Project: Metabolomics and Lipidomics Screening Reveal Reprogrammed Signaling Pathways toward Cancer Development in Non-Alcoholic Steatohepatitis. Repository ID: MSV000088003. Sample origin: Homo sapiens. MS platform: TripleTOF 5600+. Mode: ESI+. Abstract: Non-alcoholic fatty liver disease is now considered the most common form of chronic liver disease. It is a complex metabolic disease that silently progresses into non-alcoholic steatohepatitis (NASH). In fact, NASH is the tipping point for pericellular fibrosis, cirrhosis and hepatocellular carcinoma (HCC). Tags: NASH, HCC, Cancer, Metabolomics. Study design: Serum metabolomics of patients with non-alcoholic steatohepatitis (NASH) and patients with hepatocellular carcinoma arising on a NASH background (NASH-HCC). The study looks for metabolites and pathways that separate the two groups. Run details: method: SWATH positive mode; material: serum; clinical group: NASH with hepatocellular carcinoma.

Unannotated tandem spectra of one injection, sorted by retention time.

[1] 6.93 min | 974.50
- 206.987 | 200
- 950.735 | 292
- 951.088 | 505
- 951.741 | 526
- 955.391 | 387
- 957.387 | 310
- 960.485 | 349
- 962.370 | 214
- 962.542 | 311
- 963.466 | 233
- 966.432 | 314
- 967.198 | 999
- 967.530 | 390
- 968.176 | 236
- 968.870 | 215
- 969.494 | 312
- 971.433 | 468
- 972.603 | 962

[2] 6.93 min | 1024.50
- 860.327 | 461
- 1001.547 | 911
- 1002.613 | 995
- 1003.082 | 540
- 1003.413 | 999
- 1004.111 | 585
- 1004.410 | 585
- 1004.787 | 793
- 1005.101 | 583
- 1006.142 | 415
- 1007.461 | 665
- 1012.389 | 419
- 1013.106 | 417
- 1014.106 | 921
- 1015.229 | 631
- 1016.615 | 417
- 1017.435 | 418
- 1018.440 | 418

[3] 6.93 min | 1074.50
- 1054.254 | 144
- 1058.819 | 193
- 1062.216 | 337
- 1063.113 | 193
- 1063.465 | 351
- 1064.146 | 632
- 1064.493 | 999
- 1064.827 | 844
- 1065.167 | 670
- 1065.498 | 730
- 1066.510 | 169
- 1068.138 | 193
- 1070.263 | 146
- 1071.482 | 207
- 1071.774 | 169
- 1071.832 | 218
- 1072.157 | 182
- 1072.519 | 146

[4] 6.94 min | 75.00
- 53.002 | 112
- 53.037 | 101
- 55.055 | 45
- 59.049 | 999
- 60.046 | 105
- 60.079 | 104
- 61.034 | 136
- 69.042 | 141
- 70.060 | 44

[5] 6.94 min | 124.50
- 55.054 | 191
- 58.065 | 711
- 59.049 | 454
- 59.072 | 135
- 65.037 | 287
- 67.055 | 133
- 69.069 | 142
- 70.065 | 133
- 72.081 | 135
- 73.064 | 310
- 79.054 | 175
- 91.054 | 216
- 96.082 | 144
- 108.082 | 136
- 114.091 | 812
- 115.053 | 156
- 118.086 | 999
- 121.027 | 166

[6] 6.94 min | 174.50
- 72.043 | 589
- 84.958 | 194
- 91.054 | 253
- 114.054 | 266
- 115.054 | 418
- 117.058 | 294
- 118.064 | 999
- 119.073 | 194
- 133.065 | 205
- 135.043 | 405
- 143.073 | 410
- 144.079 | 230
- 146.059 | 771
- 147.066 | 234
- 149.022 | 478
- 159.114 | 191
- 162.114 | 610
- 163.038 | 305

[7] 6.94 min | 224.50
- 59.061 | 58
- 60.081 | 122
- 115.056 | 72
- 117.065 | 48
- 118.067 | 398
- 119.069 | 66
- 130.067 | 75
- 142.068 | 51
- 143.073 | 124
- 144.082 | 234
- 146.062 | 851
- 147.064 | 151
- 149.026 | 78
- 159.079 | 85
- 170.063 | 190
- 188.072 | 999
- 189.075 | 233
- 205.160 | 57

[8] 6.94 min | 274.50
- 133.090 | 43
- 149.025 | 999
- 150.027 | 140
- 205.087 | 97
- 210.053 | 45
- 226.029 | 64
- 266.180 | 80
- 269.128 | 61

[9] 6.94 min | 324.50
- 87.045 | 51
- 89.061 | 699
- 131.072 | 51
- 133.087 | 999
- 134.091 | 109
- 163.098 | 55
- 177.114 | 440
- 178.118 | 49
- 188.071 | 126
- 195.123 | 53
- 207.126 | 61
- 221.139 | 160
- 239.152 | 127
- 247.145 | 156
- 283.178 | 178
- 305.156 | 60
- 309.192 | 78
- 321.134 | 76

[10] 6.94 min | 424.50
- 87.043 | 204
- 133.085 | 125
- 207.033 | 156
- 221.085 | 129
- 336.155 | 140
- 351.202 | 191
- 401.231 | 238
- 402.227 | 142
- 403.158 | 157
- 404.232 | 363
- 405.152 | 999
- 406.161 | 216
- 407.163 | 257
- 408.165 | 124
- 409.212 | 206
- 415.213 | 114
- 419.130 | 164
- 420.185 | 189

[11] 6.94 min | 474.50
- 147.063 | 252
- 207.032 | 240
- 221.085 | 282
- 281.052 | 197
- 295.104 | 270
- 341.016 | 999
- 342.017 | 277
- 343.014 | 282
- 369.124 | 254
- 429.087 | 608
- 430.085 | 313
- 431.083 | 220
- 445.118 | 990
- 446.123 | 363
- 447.117 | 333
- 451.189 | 197
- 455.182 | 223
- 467.183 | 304

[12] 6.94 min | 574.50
- 417.213 | 184
- 426.242 | 181
- 505.304 | 206
- 545.272 | 182
- 553.234 | 316
- 555.229 | 826
- 556.278 | 467
- 557.221 | 276
- 557.274 | 211
- 559.258 | 558
- 559.317 | 218
- 560.259 | 245
- 561.267 | 999
- 562.272 | 196
- 565.245 | 385
- 569.204 | 461
- 571.222 | 390
- 572.348 | 214

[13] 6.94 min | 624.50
- 355.071 | 410
- 356.073 | 138
- 357.070 | 140
- 531.311 | 226
- 598.357 | 129
- 601.263 | 132
- 610.184 | 518
- 610.304 | 125
- 611.183 | 534
- 611.277 | 184
- 612.184 | 388
- 612.332 | 159
- 613.185 | 121
- 614.354 | 293
- 615.233 | 113
- 616.370 | 999
- 617.276 | 106
- 617.373 | 453

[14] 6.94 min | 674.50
- 429.092 | 94
- 616.368 | 109
- 617.373 | 82
- 638.350 | 129
- 652.331 | 140
- 654.342 | 999
- 655.341 | 344
- 656.362 | 958
- 657.368 | 325
- 658.362 | 191
- 659.328 | 165
- 663.356 | 112
- 667.378 | 92
- 668.355 | 125
- 670.325 | 456
- 671.247 | 85
- 671.328 | 292
- 672.344 | 620

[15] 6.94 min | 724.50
- 561.195 | 346
- 656.393 | 337
- 704.303 | 584
- 707.393 | 370
- 708.271 | 350
- 708.770 | 350
- 709.368 | 544
- 710.260 | 999
- 711.283 | 924
- 711.422 | 350
- 715.306 | 569
- 717.329 | 789
- 717.422 | 413
- 718.300 | 316
- 719.387 | 628
- 721.414 | 431
- 722.317 | 395
- 722.372 | 415

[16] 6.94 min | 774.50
- 753.419 | 450
- 755.392 | 389
- 756.336 | 341
- 757.361 | 748
- 758.218 | 999
- 759.221 | 719
- 760.232 | 812
- 761.218 | 360
- 764.219 | 361
- 764.438 | 847
- 765.419 | 785
- 766.432 | 424
- 767.431 | 534
- 768.373 | 312
- 769.442 | 422
- 770.587 | 281
- 771.350 | 298
- 771.444 | 268

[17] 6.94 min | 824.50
- 206.986 | 387
- 573.311 | 445
- 800.865 | 412
- 801.324 | 524
- 803.384 | 408
- 804.101 | 441
- 804.505 | 467
- 807.396 | 734
- 808.379 | 999
- 808.687 | 410
- 809.035 | 560
- 809.440 | 738
- 813.425 | 736
- 816.368 | 620
- 816.621 | 595
- 816.878 | 443
- 819.447 | 649
- 821.354 | 624

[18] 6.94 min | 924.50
- 901.819 | 500
- 902.141 | 999
- 902.485 | 528
- 904.603 | 992
- 906.278 | 532
- 906.515 | 467
- 908.385 | 432
- 908.446 | 599
- 908.775 | 796
- 911.253 | 631
- 911.471 | 568
- 912.173 | 531
- 912.255 | 398
- 914.518 | 333
- 920.404 | 402
- 920.653 | 600
- 920.807 | 334
- 922.014 | 534

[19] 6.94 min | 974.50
- 112.893 | 254
- 595.328 | 201
- 930.560 | 251
- 945.404 | 479
- 955.060 | 255
- 956.230 | 255
- 958.073 | 255
- 961.451 | 256
- 963.456 | 608
- 965.335 | 804
- 966.230 | 256
- 966.846 | 420
- 967.194 | 771
- 967.514 | 999
- 970.009 | 257
- 971.558 | 257
- 972.577 | 969

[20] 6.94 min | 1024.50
- 206.983 | 313
- 983.267 | 490
- 1002.551 | 384
- 1004.085 | 611
- 1004.443 | 999
- 1004.788 | 388
- 1005.437 | 609
- 1005.733 | 579
- 1006.757 | 916
- 1007.199 | 275
- 1011.453 | 441
- 1012.135 | 386
- 1012.434 | 361
- 1018.345 | 277
- 1019.057 | 221
- 1019.716 | 554
- 1021.442 | 499
- 1022.310 | 277

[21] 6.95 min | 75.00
- 53.001 | 70
- 53.038 | 53
- 55.053 | 68
- 56.050 | 76
- 58.062 | 83
- 59.048 | 999
- 60.046 | 109
- 61.036 | 151
- 69.042 | 259
- 70.064 | 40
- 72.083 | 45
- 73.062 | 53

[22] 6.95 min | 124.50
- 58.065 | 619
- 59.048 | 357
- 59.072 | 190
- 65.038 | 293
- 69.070 | 171
- 70.064 | 145
- 72.080 | 205
- 73.063 | 291
- 77.037 | 131
- 79.053 | 190
- 91.054 | 205
- 93.056 | 142
- 109.067 | 122
- 114.090 | 636
- 115.051 | 134
- 118.085 | 999
- 121.028 | 150
- 122.091 | 105

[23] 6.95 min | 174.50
- 72.043 | 926
- 73.064 | 371
- 91.053 | 322
- 114.055 | 445
- 115.053 | 378
- 118.064 | 855
- 121.097 | 293
- 135.042 | 410
- 135.100 | 386
- 142.064 | 288
- 143.073 | 608
- 144.081 | 284
- 146.058 | 989
- 149.022 | 906
- 158.092 | 341
- 159.113 | 613
- 162.112 | 999
- 163.038 | 586

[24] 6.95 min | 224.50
- 60.082 | 117
- 115.054 | 98
- 117.064 | 77
- 118.066 | 461
- 119.068 | 78
- 130.066 | 119
- 142.067 | 86
- 143.073 | 148
- 144.082 | 333
- 145.086 | 69
- 146.061 | 903
- 147.065 | 108
- 149.024 | 68
- 159.092 | 59
- 170.061 | 218
- 188.072 | 999
- 189.075 | 246
- 205.159 | 80

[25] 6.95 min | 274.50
- 121.027 | 42
- 149.023 | 999
- 150.027 | 148
- 205.086 | 78
- 226.024 | 65
- 269.126 | 43

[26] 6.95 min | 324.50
- 87.043 | 51
- 89.060 | 624
- 90.062 | 55
- 133.086 | 999
- 134.088 | 89
- 163.094 | 49
- 177.113 | 458
- 178.115 | 54
- 188.071 | 120
- 195.120 | 52
- 207.124 | 42
- 221.139 | 172
- 239.149 | 110
- 247.141 | 122
- 283.176 | 162
- 305.161 | 41
- 309.195 | 47
- 321.132 | 56

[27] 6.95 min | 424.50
- 207.031 | 304
- 221.086 | 244
- 281.050 | 158
- 295.106 | 195
- 351.201 | 227
- 386.204 | 180
- 401.240 | 239
- 404.219 | 732
- 405.156 | 999
- 406.169 | 219
- 407.167 | 290
- 408.244 | 156
- 409.197 | 269
- 411.227 | 270
- 418.258 | 221
- 420.192 | 205
- 422.169 | 228
- 422.205 | 159

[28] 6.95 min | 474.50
- 147.066 | 272
- 207.034 | 233
- 221.085 | 254
- 281.054 | 215
- 341.020 | 999
- 342.018 | 469
- 343.018 | 246
- 369.121 | 295
- 429.087 | 739
- 430.089 | 238
- 431.090 | 226
- 445.118 | 817
- 446.119 | 287
- 447.121 | 242
- 453.176 | 318
- 455.194 | 221
- 461.276 | 250
- 467.186 | 287

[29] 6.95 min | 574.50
- 417.218 | 254
- 545.267 | 167
- 553.254 | 246
- 555.228 | 831
- 555.302 | 260
- 556.277 | 550
- 557.279 | 385
- 558.275 | 182
- 559.256 | 839
- 560.314 | 148
- 561.271 | 999
- 562.278 | 287
- 563.283 | 179
- 565.202 | 157
- 569.232 | 457
- 570.219 | 175
- 571.230 | 289
- 572.346 | 167

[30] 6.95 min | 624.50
- 221.086 | 299
- 267.004 | 210
- 281.054 | 202
- 355.066 | 713
- 356.072 | 209
- 357.070 | 219
- 531.309 | 168
- 601.252 | 197
- 610.187 | 478
- 611.177 | 242
- 611.291 | 366
- 612.181 | 317
- 612.320 | 174
- 613.195 | 180
- 614.346 | 168
- 615.252 | 374
- 616.365 | 999
- 617.366 | 647

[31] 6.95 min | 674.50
- 341.018 | 117
- 355.072 | 100
- 429.084 | 162
- 638.348 | 130
- 639.351 | 105
- 651.338 | 131
- 654.335 | 960
- 655.342 | 473
- 656.354 | 999
- 657.350 | 495
- 658.250 | 110
- 658.376 | 98
- 659.398 | 116
- 662.310 | 116
- 668.320 | 163
- 670.331 | 452
- 671.329 | 241
- 672.336 | 574

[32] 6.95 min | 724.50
- 643.407 | 619
- 701.285 | 643
- 704.378 | 428
- 705.329 | 428
- 706.340 | 712
- 709.316 | 645
- 710.263 | 999
- 711.271 | 845
- 711.365 | 475
- 713.316 | 737
- 714.212 | 388
- 714.825 | 474
- 716.357 | 455
- 717.344 | 478
- 717.427 | 783
- 718.323 | 390
- 718.426 | 457
- 719.324 | 523

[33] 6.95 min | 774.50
- 281.054 | 320
- 751.425 | 235
- 753.401 | 307
- 756.420 | 276
- 757.343 | 378
- 758.221 | 637
- 759.226 | 462
- 759.299 | 225
- 760.218 | 484
- 762.220 | 267
- 763.412 | 237
- 764.191 | 268
- 764.449 | 248
- 765.430 | 999
- 766.407 | 310
- 767.434 | 900
- 768.383 | 331
- 769.382 | 217

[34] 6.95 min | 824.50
- 573.330 | 353
- 800.864 | 475
- 801.339 | 558
- 801.864 | 577
- 802.320 | 475
- 803.308 | 277
- 807.254 | 420
- 808.365 | 999
- 809.029 | 421
- 809.373 | 519
- 812.412 | 281
- 813.349 | 241
- 816.385 | 262
- 816.635 | 988
- 816.883 | 360
- 818.242 | 360
- 819.453 | 321
- 819.815 | 242

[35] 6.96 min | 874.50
- 816.693 | 253
- 845.698 | 196
- 851.710 | 679
- 852.036 | 999
- 852.374 | 986
- 852.719 | 339
- 853.041 | 322
- 859.037 | 224
- 859.365 | 654
- 859.701 | 260
- 861.530 | 287
- 862.264 | 215
- 862.527 | 197
- 864.352 | 188
- 864.688 | 234
- 865.022 | 379
- 865.369 | 215
- 866.369 | 189

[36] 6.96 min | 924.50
- 854.268 | 538
- 900.788 | 584
- 902.416 | 442
- 902.565 | 877
- 903.401 | 439
- 903.563 | 439
- 904.327 | 585
- 904.977 | 553
- 906.252 | 850
- 908.275 | 586
- 909.268 | 440
- 910.154 | 440
- 910.431 | 959
- 910.597 | 999
- 912.260 | 588
- 917.953 | 442
- 922.024 | 443
- 922.590 | 517

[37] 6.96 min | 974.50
- 250.925 | 255
- 950.629 | 370
- 951.131 | 409
- 957.466 | 268
- 958.395 | 328
- 959.910 | 410
- 962.508 | 290
- 963.431 | 452
- 964.479 | 329
- 965.510 | 411
- 966.856 | 268
- 967.198 | 999
- 967.548 | 871
- 967.934 | 311
- 968.470 | 247
- 968.844 | 247
- 969.529 | 247
- 971.496 | 289

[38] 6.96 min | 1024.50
- 992.102 | 345
- 996.306 | 460
- 999.448 | 461
- 1003.393 | 764
- 1004.452 | 999
- 1004.746 | 960
- 1004.804 | 462
- 1005.099 | 423
- 1005.757 | 459
- 1006.043 | 384
- 1006.095 | 614
- 1006.428 | 733
- 1011.767 | 614
- 1012.098 | 539
- 1013.754 | 538
- 1017.419 | 539
- 1018.722 | 539
- 1019.080 | 385

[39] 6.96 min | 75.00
- 53.001 | 119
- 53.038 | 59
- 57.031 | 65
- 58.028 | 45
- 59.050 | 999
- 60.045 | 162
- 60.081 | 70
- 61.038 | 172
- 67.048 | 55
- 69.043 | 143
- 70.064 | 48
- 72.080 | 40

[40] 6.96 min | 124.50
- 55.055 | 122
- 58.066 | 656
- 59.050 | 412
- 59.074 | 203
- 65.040 | 222
- 67.055 | 119
- 69.071 | 145
- 70.066 | 237
- 72.081 | 119
- 73.066 | 211
- 77.039 | 185
- 79.055 | 146
- 109.012 | 134
- 114.092 | 979
- 117.060 | 139
- 118.086 | 999
- 119.091 | 168
- 121.031 | 150

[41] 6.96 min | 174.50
- 72.044 | 667
- 73.064 | 235
- 91.055 | 432
- 107.051 | 230
- 114.055 | 340
- 115.054 | 520
- 117.062 | 416
- 118.065 | 797
- 119.070 | 230
- 135.043 | 476
- 143.074 | 447
- 144.082 | 262
- 146.059 | 941
- 149.024 | 999
- 149.111 | 238
- 159.113 | 233
- 162.110 | 702
- 163.037 | 413

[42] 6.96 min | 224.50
- 60.080 | 122
- 115.055 | 82
- 117.065 | 85
- 118.065 | 435
- 119.067 | 92
- 130.065 | 87
- 142.065 | 96
- 143.073 | 131
- 144.081 | 233
- 145.084 | 62
- 146.060 | 840
- 147.063 | 116
- 149.023 | 68
- 159.092 | 64
- 170.060 | 188
- 188.071 | 999
- 189.075 | 213
- 205.159 | 106

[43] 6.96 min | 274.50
- 121.027 | 41
- 133.085 | 47
- 149.022 | 999
- 150.026 | 95
- 205.085 | 105
- 210.054 | 53
- 226.025 | 90
- 253.159 | 47
- 266.174 | 86
- 268.104 | 43
- 269.125 | 69

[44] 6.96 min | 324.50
- 89.058 | 690
- 131.068 | 45
- 133.085 | 999
- 134.088 | 89
- 146.059 | 50
- 163.097 | 46
- 177.111 | 475
- 178.115 | 50
- 188.070 | 121
- 195.121 | 44
- 221.137 | 142
- 239.148 | 108
- 247.142 | 128
- 265.162 | 48
- 283.175 | 157
- 305.157 | 47
- 309.194 | 65
- 321.130 | 42

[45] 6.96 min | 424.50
- 87.044 | 187
- 207.033 | 155
- 221.088 | 227
- 295.105 | 222
- 351.209 | 268
- 391.191 | 177
- 401.234 | 278
- 403.163 | 227
- 404.217 | 619
- 404.252 | 347
- 405.155 | 999
- 406.170 | 324
- 407.159 | 209
- 409.197 | 340
- 411.232 | 166
- 420.192 | 293
- 421.200 | 152
- 422.177 | 168

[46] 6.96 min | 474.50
- 147.066 | 356
- 207.031 | 329
- 221.084 | 347
- 281.051 | 305
- 295.104 | 241
- 341.015 | 999
- 342.020 | 298
- 343.017 | 303
- 369.121 | 238
- 429.088 | 622
- 430.089 | 286
- 431.089 | 252
- 445.118 | 919
- 446.121 | 594
- 457.240 | 284
- 459.165 | 255
- 462.142 | 271
- 463.157 | 256

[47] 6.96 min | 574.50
- 505.289 | 214
- 543.257 | 139
- 545.235 | 133
- 553.265 | 154
- 555.221 | 999
- 556.290 | 295
- 557.213 | 154
- 557.281 | 425
- 558.290 | 180
- 559.259 | 662
- 559.309 | 187
- 560.258 | 251
- 561.265 | 528
- 562.262 | 310
- 563.281 | 231
- 569.227 | 371
- 571.219 | 306
- 572.340 | 522

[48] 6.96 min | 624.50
- 221.086 | 132
- 355.071 | 379
- 356.070 | 153
- 357.069 | 110
- 531.318 | 132
- 601.238 | 121
- 610.186 | 474
- 610.321 | 112
- 611.180 | 337
- 612.184 | 256
- 612.343 | 184
- 613.192 | 185
- 614.357 | 191
- 615.256 | 133
- 616.369 | 999
- 617.261 | 140
- 617.371 | 356
- 618.368 | 147

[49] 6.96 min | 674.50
- 341.023 | 112
- 429.089 | 181
- 616.362 | 97
- 652.342 | 178
- 653.327 | 159
- 654.331 | 999
- 655.335 | 469
- 656.365 | 998
- 657.225 | 106
- 657.362 | 447
- 658.352 | 215
- 659.281 | 149
- 662.297 | 141
- 668.368 | 202
- 670.324 | 423
- 670.381 | 139
- 671.333 | 165
- 672.337 | 941

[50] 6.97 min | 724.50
- 559.306 | 398
- 614.346 | 415
- 701.301 | 999
- 704.254 | 397
- 706.369 | 402
- 706.425 | 512
- 707.372 | 442
- 707.416 | 467
- 710.254 | 670
- 710.375 | 602
- 711.249 | 716
- 713.276 | 400
- 713.423 | 401
- 716.340 | 400
- 717.424 | 808
- 718.337 | 427
- 719.347 | 807
- 720.359 | 652

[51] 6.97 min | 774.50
- 751.415 | 420
- 753.391 | 779
- 756.494 | 358
- 758.218 | 848
- 759.218 | 653
- 760.228 | 423
- 761.381 | 326
- 762.411 | 390
- 764.344 | 295
- 765.410 | 999
- 766.428 | 639
- 767.438 | 786
- 768.420 | 887
- 769.421 | 411
- 770.368 | 246
- 771.233 | 261
- 771.397 | 442
- 772.303 | 247

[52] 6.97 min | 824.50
- 573.308 | 770
- 801.341 | 995
- 806.289 | 661
- 807.393 | 751
- 809.038 | 834
- 809.129 | 543
- 809.350 | 667
- 809.459 | 999
- 809.629 | 580
- 814.386 | 665
- 816.388 | 919
- 816.623 | 836
- 816.886 | 837
- 817.326 | 798
- 818.234 | 750
- 818.326 | 750
- 819.370 | 750
- 820.473 | 500

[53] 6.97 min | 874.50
- 846.399 | 287
- 851.697 | 793
- 852.040 | 903
- 852.377 | 999
- 852.715 | 424
- 853.047 | 492
- 856.420 | 300
- 858.429 | 289
- 859.046 | 549
- 859.362 | 496
- 859.716 | 397
- 860.043 | 290
- 861.538 | 481
- 862.536 | 303
- 864.361 | 359
- 865.402 | 496
- 865.713 | 329
- 869.430 | 290

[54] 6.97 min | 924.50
- 901.649 | 357
- 904.347 | 306
- 906.250 | 540
- 906.583 | 255
- 907.262 | 516
- 908.270 | 999
- 908.465 | 642
- 910.406 | 415
- 912.216 | 620
- 913.374 | 256
- 915.411 | 283
- 916.441 | 257
- 916.523 | 233
- 917.104 | 411
- 919.435 | 233
- 920.503 | 619
- 922.013 | 646
- 922.385 | 258

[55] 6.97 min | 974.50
- 952.495 | 256
- 952.595 | 341
- 955.426 | 214
- 957.794 | 214
- 960.409 | 386
- 961.518 | 237
- 962.473 | 410
- 963.431 | 260
- 965.529 | 410
- 966.318 | 516
- 967.189 | 431
- 967.530 | 693
- 969.427 | 195
- 972.412 | 216
- 972.602 | 999

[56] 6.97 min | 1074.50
- 112.895 | 117
- 1053.122 | 155
- 1055.736 | 111
- 1056.443 | 155
- 1064.148 | 775
- 1064.482 | 999
- 1064.805 | 841
- 1065.147 | 539
- 1065.237 | 111
- 1065.485 | 336
- 1065.812 | 145
- 1065.947 | 111
- 1066.099 | 133
- 1066.399 | 167
- 1066.533 | 133
- 1071.468 | 257
- 1072.137 | 291
- 1072.469 | 168

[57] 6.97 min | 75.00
- 53.002 | 101
- 53.038 | 64
- 55.055 | 56
- 56.046 | 75
- 59.051 | 999
- 60.047 | 123
- 60.081 | 58
- 61.040 | 157
- 69.045 | 168
- 70.062 | 73
- 72.080 | 59

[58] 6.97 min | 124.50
- 55.055 | 137
- 58.066 | 690
- 59.050 | 408
- 59.072 | 173
- 65.039 | 261
- 67.055 | 119
- 70.066 | 104
- 73.067 | 144
- 77.039 | 217
- 79.055 | 125
- 81.067 | 102
- 91.055 | 165
- 107.080 | 154
- 114.093 | 573
- 117.069 | 132
- 118.088 | 999
- 119.086 | 125
- 121.029 | 230

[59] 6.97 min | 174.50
- 59.049 | 303
- 72.045 | 999
- 73.066 | 324
- 91.054 | 495
- 114.056 | 321
- 115.055 | 620
- 117.068 | 564
- 118.065 | 853
- 135.044 | 474
- 135.104 | 322
- 142.067 | 337
- 143.073 | 476
- 144.081 | 389
- 146.061 | 769
- 149.023 | 649
- 159.114 | 356
- 162.115 | 657
- 163.042 | 347

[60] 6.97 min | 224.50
- 59.060 | 65
- 60.081 | 113
- 115.053 | 81
- 118.064 | 436
- 119.069 | 65
- 130.065 | 80
- 142.064 | 78
- 143.071 | 123
- 144.080 | 255
- 145.085 | 57
- 146.060 | 803
- 147.064 | 111
- 149.024 | 86
- 159.091 | 72
- 170.060 | 185
- 188.071 | 999
- 189.075 | 201
- 205.161 | 109

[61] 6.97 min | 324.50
- 89.059 | 639
- 133.085 | 999
- 134.088 | 94
- 146.058 | 50
- 177.113 | 515
- 178.115 | 64
- 188.071 | 145
- 195.120 | 55
- 207.122 | 57
- 221.138 | 181
- 239.148 | 157
- 246.127 | 50
- 247.145 | 168
- 283.176 | 233
- 284.181 | 52
- 290.182 | 50
- 309.195 | 65
- 321.131 | 77

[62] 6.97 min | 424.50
- 87.043 | 163
- 133.086 | 167
- 221.083 | 187
- 295.109 | 180
- 336.160 | 183
- 351.204 | 243
- 401.115 | 148
- 401.240 | 296
- 404.222 | 753
- 405.151 | 999
- 406.161 | 259
- 407.167 | 180
- 409.199 | 297
- 415.217 | 150
- 418.262 | 154
- 419.139 | 222
- 420.182 | 380
- 421.194 | 233

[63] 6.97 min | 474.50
- 147.065 | 239
- 207.032 | 232
- 221.085 | 304
- 281.049 | 206
- 341.017 | 999
- 342.016 | 282
- 343.013 | 232
- 429.087 | 520
- 430.089 | 273
- 431.080 | 203
- 445.121 | 966
- 446.120 | 496
- 447.124 | 221
- 455.192 | 242
- 461.273 | 190
- 462.269 | 180
- 465.177 | 294
- 467.192 | 260

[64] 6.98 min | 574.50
- 417.216 | 191
- 505.295 | 210
- 543.262 | 218
- 553.171 | 193
- 553.242 | 237
- 554.265 | 212
- 555.239 | 980
- 556.244 | 317
- 556.282 | 229
- 557.273 | 607
- 559.281 | 704
- 560.268 | 361
- 561.275 | 999
- 565.256 | 285
- 567.219 | 223
- 569.219 | 489
- 571.246 | 348
- 572.349 | 729

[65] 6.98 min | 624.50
- 221.088 | 91
- 355.070 | 320
- 356.072 | 133
- 357.069 | 94
- 599.356 | 112
- 610.184 | 552
- 611.194 | 400
- 611.272 | 159
- 612.187 | 230
- 612.332 | 108
- 613.186 | 136
- 614.355 | 99
- 615.247 | 149
- 616.247 | 97
- 616.372 | 999
- 617.270 | 149
- 617.364 | 393
- 618.364 | 96

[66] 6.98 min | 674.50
- 341.017 | 72
- 429.091 | 131
- 616.383 | 127
- 652.393 | 84
- 653.366 | 100
- 654.333 | 866
- 655.332 | 346
- 656.362 | 999
- 657.269 | 69
- 657.370 | 322
- 658.353 | 150
- 659.288 | 269
- 661.260 | 78
- 668.350 | 72
- 670.331 | 414
- 671.328 | 243
- 672.285 | 86
- 672.337 | 679

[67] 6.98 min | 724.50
- 642.440 | 685
- 673.347 | 468
- 702.307 | 571
- 703.334 | 659
- 710.255 | 999
- 711.270 | 786
- 713.386 | 574
- 714.335 | 514
- 714.423 | 602
- 715.268 | 726
- 715.404 | 758
- 716.416 | 482
- 717.297 | 787
- 717.385 | 671
- 718.319 | 667
- 718.413 | 543
- 719.331 | 639
- 720.376 | 879

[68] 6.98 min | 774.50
- 725.414 | 312
- 727.451 | 327
- 751.417 | 333
- 753.418 | 755
- 755.381 | 788
- 757.330 | 403
- 758.218 | 773
- 759.228 | 876
- 760.232 | 556
- 761.234 | 538
- 761.356 | 403
- 762.231 | 338
- 763.238 | 542
- 764.335 | 405
- 764.437 | 780
- 765.413 | 999
- 766.406 | 899
- 767.428 | 848

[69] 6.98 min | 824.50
- 801.270 | 518
- 807.439 | 886
- 808.385 | 574
- 808.615 | 364
- 808.687 | 367
- 808.877 | 999
- 809.043 | 445
- 809.141 | 681
- 809.382 | 474
- 809.447 | 498
- 811.413 | 708
- 812.388 | 681
- 816.374 | 867
- 817.134 | 366
- 817.383 | 394
- 819.454 | 838
- 821.296 | 634
- 822.380 | 897

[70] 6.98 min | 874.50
- 851.710 | 440
- 852.048 | 999
- 852.388 | 999
- 852.487 | 296
- 852.719 | 534
- 853.409 | 487
- 859.047 | 331
- 859.378 | 286
- 860.042 | 250
- 861.518 | 406
- 862.534 | 250
- 864.695 | 276
- 865.046 | 274
- 865.402 | 442
- 865.720 | 562
- 866.064 | 239
- 866.379 | 418
- 868.446 | 336

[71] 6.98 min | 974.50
- 951.112 | 462
- 952.445 | 930
- 957.456 | 555
- 958.434 | 432
- 961.125 | 494
- 961.517 | 837
- 961.846 | 559
- 962.180 | 618
- 962.517 | 934
- 963.776 | 557
- 966.462 | 558
- 966.842 | 594
- 967.500 | 531
- 969.167 | 469
- 970.381 | 435
- 972.575 | 999
- 974.486 | 469

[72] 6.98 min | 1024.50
- 1004.098 | 603
- 1004.772 | 733
- 1005.109 | 999
- 1005.737 | 422
- 1006.098 | 475
- 1009.453 | 688
- 1010.405 | 316
- 1011.444 | 318
- 1014.943 | 371
- 1016.366 | 478
- 1016.456 | 317
- 1016.748 | 368
- 1017.088 | 319
- 1017.394 | 794
- 1019.105 | 425
- 1019.187 | 395
- 1020.494 | 479
- 1021.947 | 319

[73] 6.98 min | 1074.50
- 1052.406 | 170
- 1058.971 | 141
- 1063.478 | 143
- 1064.141 | 952
- 1064.482 | 999
- 1064.831 | 856
- 1065.167 | 584
- 1065.473 | 671
- 1065.829 | 228
- 1066.152 | 198
- 1066.476 | 227
- 1066.734 | 142
- 1067.961 | 425
- 1070.495 | 172
- 1071.446 | 284
- 1072.163 | 172
- 1072.495 | 272
- 1072.876 | 142

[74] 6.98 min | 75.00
- 51.021 | 74
- 53.001 | 209
- 53.038 | 65
- 55.053 | 50
- 57.033 | 48
- 57.070 | 55
- 59.049 | 999
- 60.047 | 154
- 61.034 | 138
- 69.043 | 273
- 72.043 | 71
- 72.078 | 62
